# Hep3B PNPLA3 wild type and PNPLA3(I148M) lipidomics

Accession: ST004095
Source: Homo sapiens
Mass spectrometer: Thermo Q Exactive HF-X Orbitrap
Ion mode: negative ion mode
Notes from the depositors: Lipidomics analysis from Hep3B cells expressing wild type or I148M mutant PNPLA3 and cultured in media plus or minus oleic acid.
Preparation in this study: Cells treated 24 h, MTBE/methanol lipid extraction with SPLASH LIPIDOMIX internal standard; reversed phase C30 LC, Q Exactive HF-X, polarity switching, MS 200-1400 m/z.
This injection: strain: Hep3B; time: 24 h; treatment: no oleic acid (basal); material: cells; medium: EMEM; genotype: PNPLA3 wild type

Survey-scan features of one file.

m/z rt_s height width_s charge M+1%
337.2055 128 1.6e5 7 1 18
264.1606 128 9.4e4 17 - -
597.3047 129 6.4e4 7 1 30
552.3309 133 7.4e4 10 1 31
464.2782 136 6.3e4 7 1 26
590.3465 139 4.3e4 21 1 36
381.2317 140 1.2e5 7 1 17
699.3813 145 5.2e4 7 1 40
473.2825 147 2.8e5 7 1 30
300.0965 148 2.1e5 252 - -
376.0677 148 4.4e4 78 - -
425.2579 149 1.1e5 5 1 14
210.9688 150 7.7e4 117 - -
285.2069 150 4.4e4 4 - -
323.1222 150 3.7e4 7 - -
670.2885 152 4.6e4 12 - -
469.2844 152 4.2e4 8 - -
744.2931 152 4.1e4 7 - -
271.2281 152 4.0e4 11 - -
233.9304 153 5.5e4 39 - -
806.2632 153 4.4e4 6 - -
738.2762 153 4.2e4 7 - -
812.2807 153 4.0e4 6 - -
212.9645 153 4.0e4 19 - -
608.3181 153 2.7e5 10 1 32
676.3060 153 8.9e4 10 - -
1035.6632 153 8.3e4 6 - -
302.8294 153 5.5e4 5 - -
300.9199 153 3.9e4 16 - -
255.2331 154 9.0e4 15 - -
540.1046 154 6.0e4 5 - -
544.0108 154 4.8e4 7 - -
536.6873 154 4.6e4 7 - -
242.9944 154 4.3e4 28 - -
947.6104 155 5.2e4 6 - -
321.2103 156 1.5e5 5 - -
256.9549 156 5.5e4 25 - -
264.9342 156 4.2e4 14 - -
520.2655 157 1.3e5 6 - -
214.4761 157 1.0e5 18 - -
344.9790 157 4.4e4 30 - -
515.2624 158 1.2e5 10 - -
314.1123 158 9.4e4 248 - -
430.0690 158 6.2e4 15 - -
447.2752 158 5.5e4 5 - -
1068.7219 158 4.4e4 7 - -
407.1687 159 5.1e4 9 - -
280.9829 159 4.3e4 5 - -
275.0763 160 8.7e4 43 - -
638.3676 160 7.1e4 22 - -
230.9556 160 4.1e4 15 - -
232.9863 161 2.3e5 24 - -
441.2470 161 9.3e4 11 - -
1101.7834 161 4.1e4 7 1 78
212.9788 162 2.9e5 24 - -
512.3629 162 1.1e5 9 - -
709.3658 162 8.4e4 10 - -
703.3486 162 5.4e4 7 - -
573.1465 162 5.1e4 9 2 85
248.9675 162 4.5e4 7 - -
215.1284 162 3.8e4 13 - -
227.0923 162 3.8e4 13 - -
446.9051 162 3.7e4 5 - -
506.3250 163 2.9e5 12 1 32
641.3776 163 2.5e5 10 1 35
299.9189 163 2.4e5 19 - -
326.1875 163 7.4e4 11 - -
288.2927 163 6.2e4 14 - -
492.2664 163 6.1e4 9 - -
348.9540 163 5.0e4 25 - -
214.4783 163 1.2e5 8 - -
634.3335 163 6.8e4 13 - -
571.3771 163 5.2e4 9 - -
387.1031 163 4.7e4 11 - -
486.9968 163 4.7e4 10 - -
569.4069 163 4.4e4 9 - -
553.3251 164 1.2e5 7 - -
359.0707 164 5.0e4 24 - -
376.0675 164 4.6e4 30 - -
540.3552 164 4.5e4 8 - -
262.0748 164 4.3e4 103 - -
271.0160 165 2.5e5 24 - -
384.9353 165 9.1e4 29 - -
546.2814 165 7.7e4 9 - -
281.2488 165 6.2e4 10 - -
423.2752 165 5.7e4 12 - -
550.3152 165 5.2e4 8 - -
621.3119 165 4.1e4 5 - -
280.0551 165 3.9e4 59 - -
401.0826 166 6.2e4 22 - -
491.2625 167 1.5e5 12 - -
514.8932 168 4.4e4 10 - -
339.2328 176 6.6e4 11 - -
524.3359 181 1.0e5 14 1 31
599.3206 185 3.4e5 6 1 31
436.2833 185 1.1e5 8 1 20
666.3993 186 4.4e4 25 1 43
511.3042 187 6.5e4 7 1 22
526.3517 188 9.2e4 14 1 33
438.2990 189 4.2e4 8 1 36
494.3253 190 5.0e4 11 - -
524.2996 192 6.0e4 14 - -
365.2370 193 4.5e4 6 - -
466.2939 194 2.7e5 7 1 24
271.2280 194 1.3e5 7 1 20
697.3576 196 5.9e4 12 1 35
664.4199 197 5.2e4 10 1 37
580.3623 199 5.9e4 14 1 35
492.3099 201 6.0e4 7 1 29
327.2330 206 1.5e5 11 1 25
297.2436 209 4.8e4 17 - -
353.1428 216 3.9e4 8 - -
253.2172 219 4.4e4 9 1 19
303.2330 225 9.2e4 11 1 25
375.2752 227 3.7e4 6 - -
695.4341 228 1.0e5 21 - -
443.2627 228 5.8e4 8 - -
694.4305 230 2.6e5 21 - -
720.4461 235 8.7e4 17 - -
344.9791 236 5.5e4 17 - -
227.0921 236 3.7e4 8 - -
704.3374 236 8.7e4 13 1 36
1091.7254 236 8.3e4 9 1 66
359.0708 236 5.3e4 12 - -
834.2952 236 5.2e4 11 - -
340.2033 236 5.2e4 12 - -
280.9830 236 4.7e4 13 - -
407.1688 236 4.4e4 10 - -
243.1600 236 3.7e4 20 - -
636.3497 237 3.1e5 13 1 33
214.4759 237 1.1e5 13 - -
698.3203 237 5.4e4 11 - -
430.0690 237 4.7e4 13 - -
568.1057 237 4.4e4 15 - -
564.4320 237 4.1e4 10 - -
298.9571 237 3.6e4 9 - -
568.6086 238 5.9e4 12 - -
772.3245 238 5.6e4 9 - -
368.9615 238 4.6e4 13 - -
632.3933 238 4.4e4 7 - -
232.9863 239 3.1e5 21 - -
212.9788 239 2.9e5 31 - -
348.9540 239 5.8e4 20 - -
207.0883 239 5.2e4 16 - -
387.1029 239 4.7e4 12 - -
558.3329 239 4.5e4 9 - -
840.3114 239 4.4e4 11 - -
469.2781 240 2.3e5 14 1 31
384.9353 240 1.9e5 23 - -
401.2906 240 1.1e5 8 - -
283.2644 240 1.1e5 11 - -
610.2669 240 8.5e4 6 - -
684.2715 240 4.9e4 6 - -
242.9945 240 4.7e4 18 - -
391.2624 240 4.4e4 11 - -
227.9815 240 4.0e4 16 - -
302.8316 240 3.8e4 7 - -
548.2972 241 2.5e5 8 1 31
1003.6744 241 8.9e4 6 1 45
616.2844 241 6.9e4 6 - -
271.0160 242 2.3e5 35 - -
299.9190 242 1.5e5 15 - -
264.9344 242 6.5e4 11 - -
212.9646 246 4.6e4 98 - -
506.3252 247 3.3e5 9 1 30
301.1001 248 3.6e4 55 - -
578.3465 254 4.6e4 22 1 39
582.3780 268 6.9e4 16 1 36
494.3253 274 3.7e4 9 1 36
552.3673 280 6.4e4 17 - -
722.4621 285 3.9e4 26 1 41
464.3146 285 2.4e5 8 1 24
554.3830 293 7.1e4 16 1 33
466.3305 294 5.2e4 11 1 30
582.3779 296 1.5e5 17 1 34
299.2592 296 6.7e4 9 1 21
228.9055 297 6.0e4 30 - -
494.3253 299 7.0e4 7 1 31
635.4167 307 6.9e4 13 1 39
355.1582 312 1.1e5 10 - -
348.9541 312 7.1e4 25 - -
400.1557 313 4.8e4 10 1 33
255.2328 315 1.7e5 7 1 16
378.9184 315 1.2e5 24 - -
214.4771 315 5.7e4 7 - -
226.9655 315 3.7e4 27 - -
207.0883 315 6.5e4 22 - -
861.5927 316 9.2e4 19 - -
294.9506 316 6.1e4 20 - -
362.9418 316 5.2e4 19 - -
492.8998 316 4.9e4 7 - -
409.3112 316 4.2e4 20 - -
368.9615 317 1.1e5 23 - -
508.8758 317 5.3e4 21 - -
407.1688 318 4.9e4 17 - -
264.9343 319 8.7e4 21 - -
812.5857 319 8.1e4 23 - -
288.9365 319 4.5e4 14 - -
310.9310 320 8.2e4 24 - -
214.4733 320 6.3e4 16 - -
576.8637 320 4.4e4 21 - -
372.9012 320 4.4e4 15 - -
382.1791 320 4.0e4 12 - -
333.0953 320 3.7e4 15 - -
440.8886 321 4.3e4 23 - -
738.5831 321 3.8e4 18 - -
811.5825 322 1.4e5 23 - -
327.2540 322 7.1e4 10 - -
452.9226 322 6.3e4 21 - -
744.5991 322 4.9e4 8 - -
725.6418 323 3.2e5 18 1 51
212.9788 323 3.0e5 25 - -
232.9863 323 2.8e5 23 - -
736.5851 323 1.1e5 22 - -
446.9056 323 9.1e4 22 - -
520.9100 323 8.6e4 20 - -
304.9140 323 5.9e4 26 - -
300.9751 323 5.5e4 17 - -
221.1544 323 3.9e4 18 - -
271.0160 324 2.1e5 28 1 11
316.9478 324 1.4e5 19 - -
514.8929 324 7.9e4 22 - -
481.3323 324 7.1e4 9 1 42
715.6131 324 6.8e4 22 - -
743.5950 324 6.2e4 20 - -
637.4322 324 4.1e4 12 - -
791.6134 324 3.7e4 19 - -
473.2825 325 8.2e4 15 1 31
582.8807 325 6.2e4 21 - -
344.9790 325 4.8e4 24 - -
294.1794 325 4.4e4 9 - -
829.5927 325 4.0e4 17 1 83
735.5820 326 2.1e5 22 - -
742.6321 326 1.8e5 22 1 55
381.1740 326 1.5e5 12 - -
839.6190 326 9.7e4 20 1 70
737.5804 326 8.3e4 20 - -
397.1687 326 5.5e4 10 - -
760.5860 326 4.9e4 23 1 50
766.6207 326 3.9e4 11 - -
357.2800 326 3.9e4 11 - -
862.5948 326 3.8e4 12 - -
426.1716 327 7.5e4 13 1 40
758.5878 327 6.4e4 21 - -
601.2800 353 4.0e4 6 1 33
533.2918 354 6.0e4 7 1 34
622.4090 360 6.1e4 19 1 31
534.3565 362 1.4e5 9 1 36
596.3935 363 1.8e5 18 1 33
508.3408 363 2.1e5 8 1 28
760.5859 368 4.5e4 31 1 43
859.5878 370 2.0e5 15 1 60
743.5951 370 5.6e4 14 1 52
214.4722 370 3.6e4 17 - -
736.5853 371 9.1e4 19 - -
737.5804 371 8.8e4 17 1 36
764.6071 371 7.4e4 31 - -
715.6132 371 6.6e4 19 - -
758.5874 371 3.8e4 8 1 44
811.5825 373 9.0e4 19 1 57
446.3766 374 1.1e5 10 1 37
742.6321 374 1.4e5 32 1 48
839.6188 374 5.0e4 16 - -
840.6216 376 4.6e4 11 - -
764.6071 388 9.0e4 48 - -
743.5952 389 6.3e4 77 - -
214.4753 389 3.9e4 13 - -
736.5854 390 1.1e5 76 - -
760.5857 390 5.7e4 45 - -
738.5831 391 4.1e4 47 - -
725.6418 393 2.7e5 75 - -
715.6132 394 7.0e4 79 1 55
212.9645 400 4.5e4 81 - -
727.6483 400 3.7e4 51 - -
431.3167 405 3.6e4 7 - -
327.2904 408 3.9e4 7 - -
494.3625 411 9.8e4 11 1 21
582.4142 414 6.3e4 15 - -
839.4876 418 8.6e4 6 1 57
409.3111 419 8.4e4 24 - -
790.6318 422 3.8e4 16 - -
773.6416 422 4.2e4 32 1 65
742.6322 423 1.5e5 42 - -
582.8805 423 5.0e4 22 - -
214.4702 423 4.9e4 8 - -
294.9501 424 6.5e4 15 - -
1043.0503 424 3.6e4 17 - -
763.6040 425 3.0e5 80 - -
811.5823 425 1.8e5 11 1 48
316.9477 425 1.0e5 19 - -
368.9614 425 9.1e4 12 - -
283.2642 425 8.2e4 9 - -
383.1895 425 5.6e4 10 1 22
300.9753 425 4.5e4 13 - -
735.5820 426 2.5e5 79 - -
232.9863 426 1.9e5 13 - -
726.6452 426 1.5e5 69 - -
520.9099 426 1.3e5 10 - -
839.6186 426 1.3e5 9 1 52
841.6280 426 1.1e5 10 1 51
815.4876 426 8.3e4 6 1 39
743.6356 426 8.1e4 44 1 28
514.8930 426 7.1e4 25 - -
309.2798 426 6.9e4 7 - -
452.9228 426 6.4e4 18 - -
348.9541 426 6.0e4 15 - -
207.0883 426 5.7e4 11 - -
250.9645 426 5.2e4 9 - -
758.5879 426 4.4e4 10 - -
440.8888 426 3.7e4 10 - -
214.4738 427 4.7e4 12 - -
588.8980 427 3.6e4 13 - -
593.4062 433 8.1e4 8 1 37
691.5036 441 6.6e4 13 1 47
214.4741 441 4.0e4 7 - -
765.4717 441 2.3e5 7 1 50
871.1835 443 3.8e4 6 1 77
861.5932 445 7.7e4 20 - -
841.6282 446 9.9e4 11 1 64
210.9687 446 5.5e4 105 - -
430.0691 446 5.0e4 15 - -
933.4903 447 1.8e5 6 1 64
839.6185 447 8.9e4 16 1 60
214.4713 447 7.9e4 17 - -
1001.4781 447 7.5e4 6 1 48
1069.4643 447 7.5e4 5 - -
758.5879 447 4.3e4 22 - -
286.0267 447 4.2e4 5 - -
860.5917 448 1.9e5 19 - -
812.5858 448 7.4e4 24 - -
385.9387 448 4.3e4 12 - -
737.5801 449 9.8e4 28 - -
691.4558 449 5.3e4 6 - -
853.4889 449 4.6e4 5 - -
773.6417 449 3.9e4 20 1 76
816.5403 451 8.2e4 10 1 45
840.5401 451 4.9e4 18 1 40
717.5192 454 2.1e5 12 1 35
650.4405 454 1.4e5 13 1 32
506.3615 454 5.1e4 8 1 48
694.4667 458 1.3e5 15 1 47
858.5489 458 6.4e4 12 - -
717.4721 461 9.7e4 13 1 40
624.4246 461 7.0e4 14 1 41
841.5028 463 2.6e5 6 1 54
901.5447 468 3.7e4 6 1 58
750.4836 468 3.6e4 6 - -
853.4876 473 4.3e4 8 1 59
843.5183 474 1.6e5 8 1 49
917.5403 477 3.8e4 7 1 64
652.4351 478 4.9e4 6 1 36
779.4721 480 4.1e4 7 - -
879.5034 483 1.2e5 6 1 44
782.5341 484 5.6e4 6 1 49
1285.7267 484 3.7e4 6 1 75
228.9054 488 2.7e5 115 - -
705.5191 488 1.4e5 12 1 37
901.5455 488 8.9e4 5 1 48
1243.7162 490 6.6e4 6 1 52
779.4717 490 4.8e4 6 1 51
767.4873 490 4.5e4 11 1 60
829.4877 491 3.0e5 5 1 57
805.5022 492 3.5e5 7 1 51
804.4821 493 4.1e4 9 - -
842.5557 494 2.4e5 19 - -
843.5180 495 1.6e5 17 1 49
866.5558 495 7.2e4 16 1 75
901.5456 497 6.5e4 7 1 52
868.5707 498 8.1e4 34 - -
778.5029 498 4.9e4 11 - -
805.4872 499 1.4e5 5 - -
844.5678 499 5.8e4 24 - -
735.5303 499 5.6e4 11 1 39
754.5029 500 6.0e4 9 1 36
731.4876 501 5.6e4 13 1 54
690.4508 501 1.1e5 7 - -
843.5596 501 1.1e5 19 - -
896.5449 501 5.5e4 14 1 77
923.4908 501 4.5e4 5 - -
691.4555 502 1.1e5 7 1 32
763.5610 502 9.8e4 17 1 43
708.4838 502 8.0e4 9 1 34
791.4870 502 4.9e4 8 1 57
869.5747 502 4.3e4 30 - -
1269.7321 503 1.7e5 7 1 63
1082.6492 503 8.5e4 6 1 71
219.8782 503 7.8e4 118 - -
820.5707 503 4.5e4 18 1 64
780.5183 507 8.2e4 18 1 47
804.5196 507 4.8e4 9 - -
520.3771 509 2.3e5 9 1 33
769.5057 509 1.4e5 17 1 59
731.5350 509 7.9e4 21 1 59
1040.6376 510 1.7e5 7 1 61
678.4505 510 7.1e4 6 - -
920.5962 511 1.3e5 6 1 52
864.5006 511 6.2e4 11 1 61
764.4992 511 5.1e4 6 - -
780.4811 511 4.5e4 6 - -
945.2025 511 4.1e4 5 1 81
